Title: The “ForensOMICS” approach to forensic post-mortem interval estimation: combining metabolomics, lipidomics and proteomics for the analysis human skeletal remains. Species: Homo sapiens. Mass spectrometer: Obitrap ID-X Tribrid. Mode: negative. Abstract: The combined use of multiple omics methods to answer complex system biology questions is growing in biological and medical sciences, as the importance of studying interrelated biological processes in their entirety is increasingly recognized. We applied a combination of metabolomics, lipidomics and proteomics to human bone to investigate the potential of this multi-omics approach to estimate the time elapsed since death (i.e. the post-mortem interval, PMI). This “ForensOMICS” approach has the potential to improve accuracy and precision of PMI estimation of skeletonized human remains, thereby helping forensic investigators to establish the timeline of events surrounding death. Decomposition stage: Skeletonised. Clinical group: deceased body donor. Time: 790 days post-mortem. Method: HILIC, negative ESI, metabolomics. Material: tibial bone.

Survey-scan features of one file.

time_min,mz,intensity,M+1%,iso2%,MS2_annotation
7.76,777.610,3.7e5,54,18,SM 36:0;O2; C41H85N2O6P [M+HCOO]-
7.78,644.545,2.1e5,-,-,C37H74NO7-
7.83,598.495,1.2e6,-,-,
7.84,608.524,2.1e6,29,-,C37H70NO5-
7.84,625.514,5.7e5,44,8,
7.84,722.501,3.1e5,58,20,
7.85,829.434,1.7e5,-,-,
7.85,708.612,1.3e5,47,18,
7.86,563.502,7.2e6,38,8,C36H67O4-
7.86,609.508,1.8e6,47,11,
7.86,631.490,6.5e5,49,11,
7.86,537.487,6.4e5,35,9,C34H65O4-
7.86,895.776,3.8e5,64,29,
7.86,1009.861,3.5e5,76,40,
7.86,508.348,2.7e5,-,-,
7.86,1128.015,2.4e5,72,31,
7.86,583.491,1.7e5,43,-,
7.86,967.815,1.5e5,69,32,
7.86,862.639,1.4e5,52,31,
7.87,699.477,4.3e5,42,12,
7.87,693.460,3.0e5,38,11,
7.87,761.447,1.7e5,64,-,
7.87,599.478,1.6e5,-,-,
7.89,545.455,1.8e5,38,13,
7.89,789.610,1.5e5,49,-,
7.93,604.456,1.6e5,30,-,
8.02,596.524,3.9e5,39,6,C36H70NO5-
8.02,586.495,2.2e5,39,31,
8.02,895.776,1.4e5,64,23,
8.02,609.507,6.2e5,39,9,C37H69O6-
8.02,693.460,1.2e5,-,-,
8.05,584.524,4.4e6,39,8,
8.05,574.495,2.2e6,35,31,
8.05,601.514,1.2e6,35,7,
8.05,698.501,6.8e5,45,12,
8.05,652.511,3.5e5,35,10,
8.05,623.535,1.4e5,35,-,
8.05,581.524,1.6e5,36,-,
8.08,628.550,1.5e5,55,12,C37H74NO6-
8.10,394.261,1.5e5,-,-,
8.12,1175.285,3.2e5,65,40,
8.12,589.518,3.2e5,43,10,
8.13,1173.286,2.6e5,105,-,
8.16,596.524,2.0e6,44,9,Cer 35:1;O2; C35H69NO3 [M+HCOO]-
8.16,586.495,1.3e6,37,31,
8.16,613.514,6.7e5,36,-,
8.16,710.501,2.5e5,64,21,
8.16,664.511,1.2e5,41,-,C37H71NNaO7-
8.20,559.345,2.4e5,39,-,
8.21,584.524,4.2e5,45,6,
8.21,481.329,3.6e5,-,-,
8.21,574.495,2.2e5,39,33,
8.21,893.617,1.7e5,43,-,
8.21,601.514,1.3e5,-,-,
8.24,563.339,1.8e5,48,17,
8.29,530.368,1.4e5,-,-,
8.30,871.612,2.9e5,50,-,C45H89N2NaO10P-
8.31,803.626,1.5e6,50,-,SM 38:1;O2; C43H87N2O6P [M+HCOO]-
8.32,473.398,9.2e5,37,6,C31H53O3-
8.33,923.644,3.3e5,56,21,
8.35,855.656,1.9e6,54,16,SM 42:3;O2; C47H91N2O6P [M+HCOO]-
8.35,991.631,1.4e5,50,23,
8.39,897.628,2.4e5,66,19,C47H91N2NaO10P-
8.40,829.641,1.4e6,53,14,SM 40:2;O2; C45H89N2O6P [M+HCOO]-
8.43,483.326,1.5e5,-,-,
8.44,598.539,1.7e5,46,11,
8.44,482.331,1.3e5,-,-,
8.51,733.552,2.1e5,49,51,
8.54,800.623,1.5e5,48,12,
8.55,674.462,2.9e5,47,15,
8.56,610.539,8.9e6,41,9,C37H72NO5-
8.56,600.511,4.2e6,39,34,
8.56,627.529,1.8e6,38,8,
8.56,724.517,7.2e5,54,18,
8.56,678.526,5.0e5,45,9,C38H73NNaO7-
8.56,649.550,2.1e5,46,9,
8.56,1166.051,1.3e5,78,71,
8.58,672.576,1.7e5,48,13,C39H78NO7-
8.59,858.620,2.6e5,51,13,PC 38:2; C46H88NO8P [M+HCOO]-
8.62,743.581,1.3e6,51,15,
8.63,843.656,5.0e5,52,14,SM 41:2;O2; C46H91N2O6P [M+HCOO]-
8.64,662.571,2.2e5,49,14,
8.65,652.542,1.4e5,-,-,
8.66,636.555,9.2e5,45,11,C39H74NO5-
8.66,626.526,5.6e5,-,-,
8.66,653.545,3.1e5,43,13,
8.68,632.487,1.4e5,44,-,
8.69,817.641,5.0e5,54,15,SM 39:1;O2; C44H89N2O6P [M+HCOO]-
8.70,688.586,1.9e5,-,-,
8.71,678.557,1.3e5,-,-,
8.72,706.574,3.3e5,49,38,
8.73,716.602,4.7e5,41,12,
8.75,591.534,5.1e5,43,10,C38H71O4-
8.75,637.539,1.6e5,54,-,C39H73O6-
8.75,699.612,1.4e5,53,17,
8.77,565.518,1.2e5,48,-,C36H69O4-
8.79,708.612,3.0e5,53,15,
8.79,698.584,2.1e5,51,33,
8.79,624.555,2.1e5,44,-,
8.79,614.526,1.3e5,43,38,
8.82,629.545,2.4e5,42,-,
8.83,612.555,8.9e5,43,10,
8.83,602.526,5.0e5,40,34,
8.83,743.581,2.8e5,55,15,
8.84,682.597,2.2e5,39,12,
8.84,672.568,1.2e5,64,38,
8.85,1016.721,9.0e5,62,23,C55H102NO15-
8.85,609.555,2.6e5,39,10,
8.85,1084.709,2.1e5,63,28,C56H103NNaO17-
8.85,599.527,1.3e5,40,36,
8.86,1006.693,1.3e5,52,54,
8.90,990.706,7.2e5,62,23,
8.90,1058.693,1.7e5,58,21,
8.94,624.555,4.6e5,47,10,C38H74NO5-
8.94,614.526,2.4e5,41,30,
8.96,1061.633,1.8e5,55,29,
8.97,857.672,7.1e6,55,16,SM 42:2;O2; C47H93N2O6P [M+HCOO]-
8.97,925.659,1.3e6,55,17,
8.97,993.646,4.2e5,55,19,
8.97,847.643,2.4e5,56,53,
8.97,987.629,2.0e5,59,-,
8.97,676.586,1.6e5,45,-,
8.97,1055.616,1.5e5,50,20,
8.98,863.767,4.9e5,61,19,
8.98,797.648,1.4e5,50,17,
9.02,650.571,1.5e5,39,13,
9.02,771.631,1.4e5,45,-,
9.03,831.657,5.3e6,52,15,
9.03,899.644,9.1e5,60,16,
9.03,743.581,7.2e5,53,14,
9.03,772.483,4.7e5,59,30,
9.03,730.437,4.2e5,61,27,
9.03,683.421,3.3e5,58,26,
9.03,967.631,3.1e5,58,18,
9.03,821.629,1.9e5,52,55,
9.03,961.614,1.8e5,53,17,
9.03,1035.618,1.5e5,60,19,
9.03,769.621,1.4e5,44,-,
9.03,733.552,1.2e5,43,41,
9.07,730.618,4.7e5,49,13,
9.08,720.589,2.9e5,43,34,
9.18,854.669,6.8e5,57,22,C49H92NO10-
9.18,844.640,2.3e5,64,40,
9.18,871.687,1.6e5,51,19,SM 43:2;O2; C48H95N2O6P [M+HCOO]-
9.21,860.689,1.9e5,28,-,
9.22,828.654,9.4e5,54,15,
9.22,896.642,1.7e5,52,-,
9.22,1004.721,1.6e5,65,23,
9.23,818.625,3.1e5,54,38,
9.26,833.671,2.5e5,52,12,SM 40:0;O2; C45H93N2O6P [M+HCOO]-
9.28,638.571,4.9e6,43,11,
9.28,628.542,2.3e6,46,36,
9.28,700.607,1.2e6,46,12,C40H81NO5 [M+HCOO]-
9.28,655.561,1.1e6,-,-,
9.28,752.548,3.2e5,-,-,
9.28,706.558,3.1e5,39,-,
9.28,692.577,2.4e5,44,15,
9.28,768.594,1.5e5,50,-,C42H83NNaO9-
9.28,717.597,1.4e5,58,19,
9.31,690.602,5.4e6,49,12,C43H80NO5-
9.31,680.573,2.6e6,58,38,
9.32,707.592,8.9e5,49,-,
9.32,758.589,3.9e5,49,11,C44H81NNaO7-
9.32,804.579,3.5e5,57,20,
9.32,729.613,1.3e5,45,14,
9.35,656.559,7.4e5,37,13,
9.35,732.574,2.5e5,57,-,C42H79NNaO7-
9.36,664.586,3.9e6,43,11,C41H78NO5-
9.36,654.558,1.8e6,-,-,
9.36,845.672,1.6e6,54,15,SM 41:1;O2; C46H93N2O6P [M+HCOO]-
9.36,913.659,3.0e5,55,19,C48H95N2NaO10P-
9.36,778.562,2.5e5,55,-,
9.39,727.643,1.4e5,63,-,
9.40,744.634,5.6e6,49,14,C43H86NO8-
9.40,734.605,3.3e6,46,36,
9.40,698.628,9.2e5,44,12,
9.40,812.620,7.0e5,54,15,
9.40,761.623,4.1e5,54,12,
9.40,880.607,2.1e5,36,-,
9.41,858.610,1.3e5,60,21,
9.45,527.445,2.1e7,39,8,C35H59O3-
9.51,710.628,7.6e5,46,12,C43H84NO6-
9.51,700.599,4.7e5,56,40,
9.51,630.557,2.0e5,47,35,
9.51,1008.709,1.6e5,54,51,
9.52,1018.737,1.4e6,58,21,C55H104NO15-
9.52,640.586,3.4e5,41,11,
9.52,1086.724,2.9e5,64,26,C56H105NNaO17-
9.53,842.669,4.4e5,56,17,C48H92NO10-
9.53,832.641,1.4e5,-,-,
9.54,684.612,5.5e5,51,13,C41H82NO6-
9.54,674.584,3.2e5,48,35,
9.54,637.587,1.3e5,34,-,
9.56,678.602,1.6e6,46,11,C42H80NO5-
9.56,668.573,1.0e6,58,36,
9.56,695.592,4.1e5,42,12,
9.56,708.612,1.3e5,68,-,
9.58,885.703,1.2e5,61,15,
9.60,714.623,6.8e5,46,12,C41H83NO5 [M+HCOO]-
9.60,726.623,4.6e5,50,17,C42H83NO5 [M+HCOO]-
9.60,704.594,4.4e5,41,36,
9.60,716.594,3.1e5,45,36,
9.60,682.594,1.8e5,54,-,
9.61,652.586,1.9e6,44,10,
9.61,642.558,1.0e6,45,34,
9.61,766.569,1.2e5,50,21,
9.62,720.572,1.2e5,40,-,
9.65,927.675,1.2e6,55,17,C49H97N2NaO10P-
9.65,730.525,2.4e5,52,20,
9.65,989.645,2.1e5,65,22,
9.65,1063.649,1.7e5,66,21,
9.65,917.647,1.4e5,61,44,
9.65,799.664,1.4e5,56,-,
9.66,859.688,7.0e6,54,16,SM 42:1;O2; C47H95N2O6P [M+HCOO]-
9.66,995.662,4.3e5,59,20,
9.66,849.659,2.8e5,56,38,
9.66,1057.632,1.5e5,53,-,
9.68,807.623,2.7e5,-,-,
9.71,758.649,5.8e5,48,15,
9.71,748.620,3.9e5,46,35,
9.71,771.636,1.4e5,45,20,
9.75,369.239,2.0e5,-,-,
9.78,691.535,5.0e5,-,-,
9.78,796.594,1.8e5,-,-,
9.82,856.685,1.1e6,57,19,
9.82,846.656,2.9e5,57,49,
9.82,924.672,1.9e5,44,15,C50H95NNaO12-
9.84,676.623,1.8e5,50,14,
9.85,692.618,3.3e7,48,12,C43H82NO5-
9.85,682.590,9.6e6,50,40,
9.85,709.608,3.1e6,44,10,
9.85,760.605,2.0e6,50,12,
9.85,806.594,1.0e6,56,24,
9.85,731.629,4.0e5,52,15,
9.85,698.628,2.4e5,42,10,
9.85,786.626,2.3e5,49,19,
9.85,758.595,2.1e5,34,-,
9.85,646.610,2.1e5,55,14,
9.85,726.538,2.1e5,44,83,
9.85,822.574,1.9e5,44,-,
9.85,750.576,1.6e5,59,41,
9.85,861.703,1.6e5,56,14,SM 42:0;O2; C47H97N2O6P [M+HCOO]-
9.86,828.591,1.6e5,57,20,
9.89,796.626,6.0e5,51,16,
9.89,650.608,2.6e5,41,16,
9.89,864.613,1.4e5,29,-,
9.90,728.639,5.0e6,46,13,
9.90,718.610,1.7e6,48,39,C42H85NO5 [M+Cl]-
9.90,745.629,3.1e5,51,15,
9.90,682.629,2.6e5,39,-,
9.90,842.615,1.3e5,62,-,
9.91,666.602,2.2e7,46,12,C41H80NO5-
9.91,656.574,6.1e6,46,35,
9.91,734.589,1.2e6,45,12,
9.91,780.578,6.8e5,64,18,
9.91,705.612,2.3e5,57,15,
9.91,620.595,1.6e5,43,-,
9.91,802.579,1.2e5,45,-,
9.93,702.521,1.3e5,35,-,
9.93,755.460,1.3e5,-,-,
9.95,873.703,1.4e5,63,-,
9.98,772.664,5.8e5,49,12,
9.99,762.635,3.6e5,50,49,
10.03,706.633,1.1e6,48,14,
10.03,696.604,7.1e5,-,-,
10.03,723.624,2.3e5,46,15,
10.05,695.636,4.2e5,21,7,
10.07,684.603,4.8e5,67,-,
10.07,481.329,2.7e5,-,-,
10.10,668.618,8.8e5,47,11,C41H82NO5-
10.10,658.589,5.1e5,49,40,
10.14,712.644,2.5e6,49,12,C43H86NO6-
10.14,702.615,1.5e6,44,37,
10.14,729.634,3.9e5,46,-,
10.14,780.631,2.6e5,52,20,C44H87NNaO8-
10.16,742.654,4.8e5,49,16,C44H88NO7-
10.16,732.626,3.2e5,54,-,C43H87NO5 [M+Cl]-
10.18,710.628,4.2e5,55,-,C43H84NO6-
10.19,680.617,8.6e6,48,12,C42H82NO5-
10.19,670.589,4.7e6,46,36,
10.19,697.608,1.5e6,46,11,
10.19,748.604,5.9e5,48,14,C43H83NNaO7-
10.19,794.595,4.3e5,-,-,
10.19,700.600,2.8e5,49,-,
10.19,719.629,1.7e5,47,-,
10.19,734.625,1.3e5,-,-,
10.20,714.538,1.3e5,55,102,
10.27,368.245,1.4e5,-,-,
10.29,867.631,2.0e5,-,-,
10.30,369.239,2.1e5,-,-,
10.35,791.711,1.5e5,57,-,
10.35,869.631,1.3e5,-,-,
10.36,817.726,5.3e5,64,17,
10.37,863.732,2.8e5,53,23,
10.38,682.633,1.9e5,47,11,
10.39,720.649,8.8e5,55,14,C45H86NO5-
10.39,710.620,5.9e5,-,-,
10.39,737.639,1.6e5,49,-,
10.40,726.659,1.8e5,50,10,C44H88NO6-
10.41,746.641,4.7e5,55,36,C44H89ClNO5-
10.42,756.670,7.2e5,57,15,C45H90NO7-
10.42,843.741,3.7e5,65,23,
10.43,889.747,1.7e5,64,21,
10.44,711.623,2.5e6,46,12,
10.44,728.554,1.9e5,-,-,
10.45,684.605,9.3e6,48,38,
10.45,762.620,2.2e6,49,13,C44H85NNaO7-
10.45,808.611,9.3e5,57,23,
10.45,678.639,3.9e5,49,13,
10.45,733.644,3.8e5,63,14,
10.45,830.607,2.3e5,47,19,
10.45,788.641,2.3e5,57,19,
10.45,824.591,2.2e5,-,-,
10.45,730.552,2.2e5,47,12,
10.45,760.611,1.8e5,57,-,
10.45,707.610,1.4e5,51,24,
10.46,694.633,3.8e7,48,12,C43H84NO5-
10.47,648.626,3.2e5,43,-,
10.47,752.591,2.0e5,54,47,
10.53,677.549,4.2e5,51,15,
10.58,763.574,1.2e6,60,26,
10.58,832.564,1.4e5,51,-,
10.61,708.649,1.2e6,51,13,C43H85NO3 [M+HCOO]-
10.61,698.620,7.3e5,51,37,
10.64,696.649,1.2e6,52,12,Cer 42:0;O2; C42H85NO3 [M+HCOO]-
10.64,686.620,7.5e5,45,35,
10.64,713.639,2.0e5,53,13,
10.65,730.646,1.5e5,61,52,
10.66,740.675,2.6e5,40,14,C45H90NO6-
10.72,725.639,2.1e5,57,12,
10.81,756.545,1.2e5,-,-,
10.84,881.734,1.5e5,57,55,
10.84,981.731,1.5e5,65,17,
10.85,845.757,2.4e6,59,18,
10.85,891.762,1.3e6,61,20,
10.85,913.744,4.2e5,57,19,
10.86,819.742,4.5e5,56,23,
10.86,865.747,2.7e5,53,23,
10.86,831.561,2.3e5,-,-,
10.87,753.545,4.6e5,56,50,
10.96,722.664,7.7e5,57,14,C44H87NO3 [M+HCOO]-
10.96,712.635,5.5e5,57,45,
10.98,739.654,1.7e5,42,13,
10.98,954.649,1.6e5,-,-,
11.00,731.596,1.5e5,53,-,
11.23,865.586,1.3e5,-,-,
11.31,797.591,3.3e5,-,-,
11.47,795.592,6.2e5,-,-,
11.48,822.611,1.4e5,-,-,
11.49,798.592,1.8e5,-,-,
11.51,805.621,1.7e6,60,27,
11.51,873.607,3.5e5,56,26,
11.51,833.652,1.5e5,-,-,
11.51,955.649,1.3e5,-,-,
11.52,796.594,3.9e5,-,-,
11.96,835.613,7.0e5,-,-,
11.96,837.615,2.3e5,42,-,
12.25,825.584,1.6e5,-,-,
12.26,867.631,4.1e5,-,-,
12.26,483.326,1.3e5,-,-,
12.27,836.615,5.1e5,-,-,
12.27,945.645,1.4e5,70,31,
12.27,870.631,1.4e5,47,16,
12.49,1053.881,3.1e6,72,30,
12.54,877.659,1.7e6,67,36,
12.54,937.626,1.4e5,-,-,
12.58,1128.012,1.3e5,80,39,
12.59,880.662,2.4e5,-,-,
12.70,977.758,1.3e5,-,-,
12.71,911.677,1.6e5,51,-,
12.72,868.633,2.7e5,-,-,
12.75,869.630,2.6e5,-,-,
12.76,909.678,2.1e5,78,-,
13.03,867.631,3.6e5,72,60,
13.19,911.677,1.8e5,-,-,
13.40,920.709,8.0e5,-,-,
13.57,919.706,1.2e6,-,-,
13.57,921.709,4.6e5,-,-,
13.64,909.678,2.6e5,70,-,
13.69,922.709,1.7e5,-,-,
13.90,988.789,1.8e5,-,-,
13.96,977.757,1.8e5,-,-,
14.05,987.786,2.5e5,-,-,
14.08,978.760,1.4e5,-,-,
